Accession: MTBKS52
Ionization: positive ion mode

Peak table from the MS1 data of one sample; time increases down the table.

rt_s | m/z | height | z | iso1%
285 | 831.234 | 2.1e1 | - | -
285 | 596.178 | 2.1e1 | - | -
286 | 322.077 | 2.3e1 | - | -
286 | 201.016 | 2.7e1 | - | -
286 | 169.981 | 9.5e0 | - | -
286 | 355.121 | 8.1e0 | - | -
287 | 100.514 | 1.1e1 | - | -
288 | 128.955 | 4.5e1 | - | -
289 | 112.019 | 1.7e1 | - | -
289 | 158.004 | 1.1e1 | - | -
289 | 115.968 | 1.4e1 | - | -
289 | 169.986 | 1.2e1 | - | -
290 | 428.076 | 2.7e1 | - | -
291 | 854.119 | 4.6e1 | - | -
291 | 117.940 | 5.1e0 | - | -
291 | 823.189 | 3.3e1 | - | -
291 | 1572.426 | 2.7e1 | - | -
291 | 112.958 | 9.0e0 | - | -
292 | 772.637 | 2.7e1 | - | -
292 | 773.632 | 2.5e1 | - | -
292 | 799.194 | 2.2e1 | - | -
292 | 796.119 | 2.1e1 | - | -
292 | 815.198 | 1.9e1 | - | -
292 | 398.064 | 1.7e1 | - | -
292 | 784.146 | 1.2e1 | - | -
292 | 111.986 | 8.2e0 | - | -
292 | 764.215 | 8.1e0 | - | -
292 | 793.186 | 4.1e1 | - | -
292 | 797.675 | 3.3e1 | - | -
292 | 1594.329 | 3.0e1 | - | -
292 | 776.189 | 2.8e1 | - | -
292 | 413.070 | 2.8e1 | - | -
292 | 771.636 | 2.3e1 | - | -
292 | 797.127 | 2.0e1 | - | -
292 | 1566.316 | 1.3e1 | - | -
292 | 110.022 | 1.2e1 | - | -
292 | 809.638 | 1.0e1 | 2 | 158
292 | 405.083 | 8.2e0 | - | -
293 | 797.655 | 3.0e1 | - | -
293 | 870.127 | 1.1e1 | - | -
293 | 100.510 | 1.1e1 | - | -
293 | 624.285 | 2.2e1 | - | -
293 | 565.154 | 1.8e1 | - | -
294 | 809.143 | 1.6e1 | - | -
294 | 130.971 | 4.0e1 | - | -
295 | 111.022 | 3.5e1 | - | -
295 | 339.079 | 8.9e0 | - | -
295 | 607.168 | 6.1e0 | - | -
296 | 175.149 | 3.6e1 | - | -
296 | 182.986 | 2.4e1 | - | -
296 | 207.068 | 4.4e1 | - | -
296 | 201.012 | 2.2e1 | - | -
296 | 208.075 | 1.1e1 | - | -
297 | 596.157 | 1.7e1 | - | -
297 | 111.523 | 9.0e0 | - | -
298 | 142.963 | 1.1e1 | - | -
298 | 355.128 | 4.0e1 | - | -
298 | 100.508 | 1.5e1 | - | -
299 | 155.001 | 3.9e1 | 1 | 17
299 | 158.004 | 1.1e1 | - | -
300 | 186.963 | 2.5e1 | - | -
301 | 510.246 | 3.3e1 | - | -
301 | 130.967 | 3.3e1 | - | -
301 | 189.096 | 2.9e1 | - | -
301 | 546.122 | 2.7e1 | - | -
301 | 672.203 | 2.1e1 | - | -
301 | 111.987 | 1.7e1 | - | -
301 | 185.982 | 1.4e1 | - | -
302 | 738.115 | 2.1e1 | - | -
302 | 143.959 | 9.1e0 | - | -
302 | 111.022 | 3.7e1 | - | -
302 | 734.133 | 1.6e1 | - | -
302 | 701.174 | 1.5e1 | - | -
302 | 733.135 | 6.1e0 | - | -
303 | 655.192 | 4.7e1 | - | -
303 | 331.088 | 2.4e1 | - | -
303 | 158.008 | 1.6e1 | - | -
303 | 589.188 | 2.0e1 | - | -
303 | 112.971 | 1.0e1 | - | -
305 | 594.262 | 2.7e1 | - | -
306 | 318.031 | 1.7e1 | - | -
306 | 351.071 | 1.4e1 | - | -
307 | 102.094 | 2.8e1 | - | -
307 | 155.004 | 4.1e1 | - | -
307 | 594.270 | 2.9e1 | - | -
307 | 570.195 | 2.7e1 | - | -
307 | 127.044 | 8.1e0 | - | -
308 | 201.010 | 2.2e1 | - | -
309 | 553.253 | 8.1e0 | - | -
310 | 639.199 | 3.9e1 | - | -
310 | 799.178 | 4.3e1 | - | -
311 | 130.973 | 3.8e1 | - | -
311 | 182.987 | 2.4e1 | - | -
311 | 201.014 | 2.2e1 | - | -
311 | 800.159 | 2.0e1 | - | -
311 | 185.982 | 1.7e1 | - | -
312 | 128.957 | 3.7e1 | - | -
312 | 601.179 | 2.2e1 | - | -
313 | 433.112 | 2.6e1 | - | -
313 | 351.077 | 1.9e1 | - | -
314 | 463.134 | 1.1e1 | - | -
314 | 171.997 | 9.1e0 | - | -
314 | 785.196 | 6.1e0 | - | -
314 | 105.037 | 1.9e1 | - | -
315 | 401.168 | 3.3e1 | - | -
315 | 742.212 | 1.1e1 | - | -
315 | 112.524 | 6.1e0 | - | -
316 | 111.985 | 1.6e1 | - | -
316 | 159.970 | 1.1e1 | - | -
316 | 241.895 | 1.0e1 | - | -
316 | 126.959 | 7.1e0 | - | -
316 | 163.040 | 7.1e0 | - | -
316 | 830.188 | 2.9e1 | - | -
317 | 354.100 | 4.6e1 | - | -
317 | 100.510 | 1.2e1 | - | -
317 | 708.113 | 9.9e0 | - | -
317 | 771.215 | 2.6e1 | - | -
317 | 1532.283 | 1.9e1 | - | -
317 | 867.260 | 7.1e0 | - | -
318 | 154.999 | 3.1e1 | - | -
318 | 757.190 | 3.0e1 | 1 | 70
318 | 102.093 | 2.6e1 | - | -
318 | 332.094 | 1.6e1 | - | -
318 | 497.001 | 1.3e1 | - | -
318 | 523.262 | 1.2e1 | - | -
318 | 731.223 | 1.0e1 | - | -
318 | 633.088 | 2.8e1 | - | -
319 | 209.082 | 7.1e0 | - | -
319 | 507.118 | 4.2e1 | - | -
319 | 128.954 | 4.0e1 | - | -
319 | 201.012 | 3.4e1 | - | -
319 | 469.060 | 1.9e1 | - | -
320 | 102.015 | 8.1e0 | - | -
320 | 845.199 | 3.2e1 | - | -
320 | 186.959 | 2.5e1 | - | -
322 | 993.302 | 1.1e1 | - | -
323 | 816.186 | 6.1e0 | - | -
324 | 520.241 | 1.6e1 | - | -
324 | 102.092 | 2.2e1 | - | -
324 | 117.964 | 6.2e0 | - | -
325 | 186.964 | 3.0e1 | - | -
326 | 186.955 | 2.9e1 | - | -
326 | 112.018 | 2.1e1 | - | -
326 | 258.889 | 9.1e0 | - | -
327 | 182.984 | 2.6e1 | - | -
327 | 775.197 | 1.4e1 | - | -
328 | 145.929 | 7.7e0 | - | -
328 | 721.240 | 7.1e0 | - | -
328 | 100.508 | 8.1e0 | - | -
329 | 720.226 | 1.4e1 | - | -
330 | 156.975 | 1.1e1 | - | -
330 | 773.238 | 7.1e0 | - | -
331 | 100.511 | 1.8e1 | - | -
332 | 772.235 | 9.1e0 | - | -
332 | 641.192 | 9.1e0 | - | -
333 | 285.176 | 1.3e1 | - | -
333 | 802.214 | 2.8e1 | - | -
333 | 143.965 | 1.4e1 | - | -
333 | 836.296 | 1.3e1 | - | -
334 | 511.180 | 1.1e1 | - | -
334 | 143.961 | 1.2e1 | - | -
334 | 149.955 | 8.6e0 | - | -
334 | 117.932 | 6.1e0 | - | -
335 | 184.993 | 9.1e0 | - | -
335 | 128.954 | 4.2e1 | - | -
338 | 182.986 | 2.7e1 | - | -
338 | 114.970 | 7.9e0 | - | -
339 | 997.301 | 1.1e1 | - | -
339 | 149.956 | 8.1e0 | - | -
339 | 117.961 | 7.1e0 | - | -
340 | 201.013 | 3.1e1 | - | -
340 | 158.011 | 1.2e1 | - | -
341 | 114.973 | 8.1e0 | - | -
342 | 692.236 | 1.4e1 | - | -
343 | 112.019 | 2.8e1 | 1 | 15
343 | 102.094 | 2.6e1 | - | -
344 | 579.130 | 2.5e1 | - | -
344 | 769.271 | 1.0e1 | - | -
345 | 171.996 | 9.2e0 | - | -
345 | 169.985 | 9.1e0 | - | -
346 | 142.965 | 1.2e1 | - | -
346 | 207.157 | 1.0e1 | - | -
346 | 100.513 | 1.2e1 | - | -
347 | 112.017 | 2.3e1 | - | -
347 | 115.968 | 1.8e1 | - | -
347 | 241.882 | 1.0e1 | - | -
347 | 271.194 | 1.5e1 | - | -
348 | 182.991 | 2.6e1 | - | -
348 | 158.005 | 1.1e1 | - | -
349 | 139.984 | 1.3e1 | - | -
350 | 219.107 | 1.6e1 | - | -
352 | 128.957 | 4.4e1 | - | -
352 | 210.027 | 2.1e1 | - | -
352 | 1544.373 | 1.6e1 | - | -
352 | 183.984 | 5.1e0 | - | -
352 | 100.514 | 1.1e1 | - | -
353 | 139.038 | 2.4e1 | - | -
354 | 329.989 | 3.5e1 | - | -
354 | 139.988 | 1.8e1 | - | -
354 | 121.036 | 1.8e1 | - | -
355 | 689.203 | 2.5e1 | - | -
355 | 155.007 | 3.7e1 | - | -
355 | 1464.255 | 1.4e1 | - | -
356 | 236.174 | 7.1e0 | - | -
356 | 159.969 | 1.5e1 | - | -
357 | 185.990 | 1.9e1 | - | -
357 | 112.961 | 1.4e1 | - | -
357 | 149.953 | 1.2e1 | - | -
359 | 111.986 | 1.9e1 | - | -
359 | 493.129 | 9.1e0 | - | -
359 | 139.986 | 1.5e1 | - | -
360 | 186.959 | 3.1e1 | - | -
360 | 112.020 | 2.4e1 | - | -
360 | 171.996 | 1.2e1 | - | -
360 | 117.937 | 7.9e0 | - | -
360 | 111.516 | 6.5e0 | - | -
361 | 158.004 | 1.3e1 | - | -
361 | 143.963 | 1.1e1 | - | -
361 | 111.520 | 1.1e1 | - | -
362 | 111.984 | 2.2e1 | - | -
363 | 151.956 | 8.1e0 | - | -
363 | 775.213 | 2.5e1 | - | -
363 | 169.980 | 1.5e1 | - | -
363 | 241.890 | 1.2e1 | - | -
364 | 115.965 | 2.5e1 | - | -
364 | 659.199 | 3.7e1 | - | -
365 | 185.988 | 1.8e1 | - | -
365 | 672.230 | 8.1e0 | - | -
365 | 126.963 | 7.2e0 | - | -
366 | 142.961 | 6.3e0 | - | -
366 | 186.963 | 3.5e1 | - | -
366 | 629.126 | 2.8e1 | - | -
366 | 115.969 | 1.3e1 | - | -
367 | 331.086 | 1.6e1 | - | -
367 | 149.955 | 8.1e0 | - | -
367 | 236.940 | 7.1e0 | - | -
367 | 111.988 | 1.3e1 | - | -
369 | 201.014 | 3.1e1 | - | -
369 | 177.056 | 7.1e0 | - | -
369 | 182.985 | 3.2e1 | - | -
370 | 112.020 | 2.6e1 | - | -
370 | 149.959 | 1.0e1 | - | -
370 | 117.966 | 1.0e1 | - | -
371 | 102.092 | 2.8e1 | - | -
371 | 110.020 | 2.1e1 | - | -
372 | 115.973 | 1.7e1 | - | -
372 | 158.006 | 1.1e1 | - | -
372 | 643.166 | 7.1e0 | - | -
372 | 285.172 | 6.1e0 | - | -
373 | 112.967 | 7.1e0 | - | -
373 | 145.937 | 6.3e0 | - | -
374 | 139.965 | 1.2e1 | - | -
374 | 111.525 | 1.0e1 | - | -
375 | 271.207 | 7.1e0 | - | -
375 | 171.159 | 7.1e0 | - | -
375 | 331.091 | 1.1e1 | - | -
376 | 155.001 | 4.6e1 | - | -
376 | 689.213 | 3.9e1 | - | -
376 | 201.010 | 3.2e1 | - | -
377 | 100.015 | 8.0e0 | - | -
378 | 161.134 | 2.5e1 | - | -
378 | 169.985 | 1.5e1 | - | -
378 | 180.154 | 9.1e0 | - | -
379 | 301.254 | 2.7e1 | - | -
379 | 481.313 | 3.3e1 | - | -
380 | 457.113 | 2.3e1 | - | -
381 | 442.260 | 2.2e1 | - | -
381 | 142.968 | 1.2e1 | - | -
381 | 478.157 | 3.9e1 | - | -
382 | 102.095 | 2.5e1 | - | -
382 | 111.981 | 1.8e1 | - | -
382 | 447.229 | 1.5e1 | - | -
382 | 155.984 | 7.4e0 | - | -
383 | 185.990 | 1.8e1 | - | -
383 | 171.999 | 8.1e0 | - | -
383 | 155.004 | 3.3e1 | - | -
383 | 577.187 | 9.6e0 | - | -
384 | 186.966 | 3.2e1 | - | -
384 | 548.282 | 1.9e1 | - | -
384 | 281.229 | 2.7e1 | - | -
384 | 149.958 | 1.3e1 | - | -
385 | 201.011 | 3.3e1 | - | -
385 | 111.987 | 2.0e1 | - | -
385 | 100.509 | 1.8e1 | - | -
385 | 112.019 | 3.0e1 | - | -
385 | 114.976 | 1.2e1 | - | -
386 | 110.020 | 2.1e1 | - | -
386 | 115.971 | 1.7e1 | - | -
386 | 185.986 | 2.2e1 | - | -
387 | 729.203 | 3.3e1 | - | -
388 | 145.935 | 1.1e1 | - | -
389 | 182.988 | 3.0e1 | - | -
389 | 117.958 | 8.9e0 | - | -
389 | 156.017 | 7.1e0 | - | -
391 | 110.021 | 2.2e1 | - | -
391 | 139.969 | 1.1e1 | - | -
392 | 169.980 | 1.2e1 | - | -
392 | 100.514 | 1.7e1 | - | -
393 | 117.940 | 6.1e0 | - | -
393 | 241.891 | 1.6e1 | - | -
393 | 171.993 | 1.3e1 | - | -
393 | 127.972 | 7.1e0 | - | -
394 | 201.017 | 3.3e1 | - | -
394 | 145.931 | 8.4e0 | - | -
395 | 155.005 | 4.5e1 | - | -
395 | 145.938 | 1.1e1 | - | -
395 | 155.975 | 5.1e0 | - | -
396 | 139.989 | 1.9e1 | - | -
396 | 303.890 | 9.1e0 | - | -
396 | 315.233 | 2.4e1 | - | -
396 | 115.967 | 1.7e1 | - | -
397 | 114.967 | 9.0e0 | - | -
397 | 117.966 | 7.1e0 | - | -
398 | 112.017 | 3.4e1 | - | -
398 | 567.323 | 1.7e1 | - | -
398 | 113.013 | 8.1e0 | - | -
399 | 110.024 | 2.1e1 | - | -
400 | 115.969 | 1.7e1 | - | -
400 | 159.973 | 1.3e1 | - | -
400 | 258.888 | 1.0e1 | - | -
401 | 201.014 | 3.0e1 | - | -
401 | 241.889 | 1.3e1 | - | -
402 | 155.002 | 4.6e1 | - | -
403 | 126.963 | 6.1e0 | - | -
404 | 139.985 | 2.2e1 | - | -
404 | 111.523 | 1.3e1 | - | -
404 | 100.514 | 1.7e1 | - | -
405 | 112.520 | 6.3e0 | - | -
405 | 201.010 | 2.7e1 | - | -
405 | 223.992 | 8.1e0 | - | -
406 | 130.971 | 4.6e1 | - | -
406 | 155.006 | 3.9e1 | - | -
406 | 143.967 | 1.3e1 | - | -
407 | 201.014 | 3.6e1 | - | -
407 | 137.983 | 8.1e0 | - | -
407 | 182.989 | 3.7e1 | - | -
408 | 111.983 | 2.2e1 | - | -
408 | 115.967 | 1.7e1 | - | -
409 | 101.508 | 7.1e0 | - | -
410 | 102.094 | 2.7e1 | - | -
411 | 171.995 | 1.0e1 | - | -
411 | 114.970 | 9.1e0 | - | -
411 | 139.029 | 6.1e0 | - | -
411 | 125.993 | 8.1e0 | - | -
411 | 156.010 | 7.1e0 | - | -
412 | 142.964 | 1.1e1 | - | -
412 | 112.963 | 1.1e1 | - | -
412 | 117.937 | 7.1e0 | - | -
413 | 159.967 | 1.3e1 | - | -
414 | 139.992 | 1.8e1 | - | -
414 | 129.960 | 6.1e0 | - | -
414 | 410.200 | 6.1e0 | - | -
415 | 110.021 | 2.6e1 | - | -
416 | 156.968 | 6.1e0 | - | -
417 | 185.987 | 1.9e1 | - | -
417 | 115.970 | 1.7e1 | - | -
417 | 600.301 | 1.6e1 | - | -
417 | 142.965 | 1.2e1 | - | -
417 | 599.305 | 4.4e1 | - | -
418 | 100.509 | 1.5e1 | - | -
418 | 156.997 | 8.1e0 | - | -
418 | 114.966 | 7.1e0 | - | -
419 | 185.984 | 1.4e1 | - | -
419 | 142.969 | 1.4e1 | - | -
419 | 111.524 | 1.2e1 | - | -
419 | 186.963 | 3.6e1 | - | -
420 | 155.005 | 4.3e1 | - | -
420 | 110.021 | 2.2e1 | - | -
420 | 102.095 | 2.1e1 | - | -
421 | 616.298 | 6.2e0 | - | -
421 | 130.013 | 7.1e0 | - | -
422 | 100.511 | 1.9e1 | - | -
422 | 126.956 | 7.1e0 | - | -
422 | 149.961 | 9.8e0 | - | -
423 | 332.094 | 4.6e1 | 1 | 26
423 | 130.971 | 4.4e1 | - | -
423 | 155.981 | 6.1e0 | - | -
423 | 599.293 | 1.1e1 | - | -
424 | 140.001 | 9.3e0 | - | -
424 | 107.071 | 7.1e0 | - | -
425 | 100.509 | 1.2e1 | - | -
425 | 201.015 | 3.0e1 | - | -
426 | 115.965 | 1.8e1 | - | -
426 | 169.983 | 1.6e1 | - | -
426 | 112.959 | 1.3e1 | - | -
426 | 111.522 | 1.0e1 | - | -
427 | 311.231 | 1.0e1 | - | -
427 | 140.997 | 7.0e0 | - | -
427 | 346.125 | 6.1e0 | - | -
427 | 713.372 | 3.0e1 | - | -
427 | 159.122 | 2.2e1 | - | -
427 | 374.294 | 1.6e1 | - | -
427 | 505.347 | 1.5e1 | - | -
428 | 385.161 | 4.4e1 | - | -
428 | 715.377 | 1.4e1 | - | -
428 | 135.120 | 1.3e1 | - | -
428 | 184.992 | 1.0e1 | - | -
428 | 167.143 | 6.1e0 | - | -
428 | 362.150 | 1.0e1 | - | -
429 | 557.169 | 1.9e1 | - | -
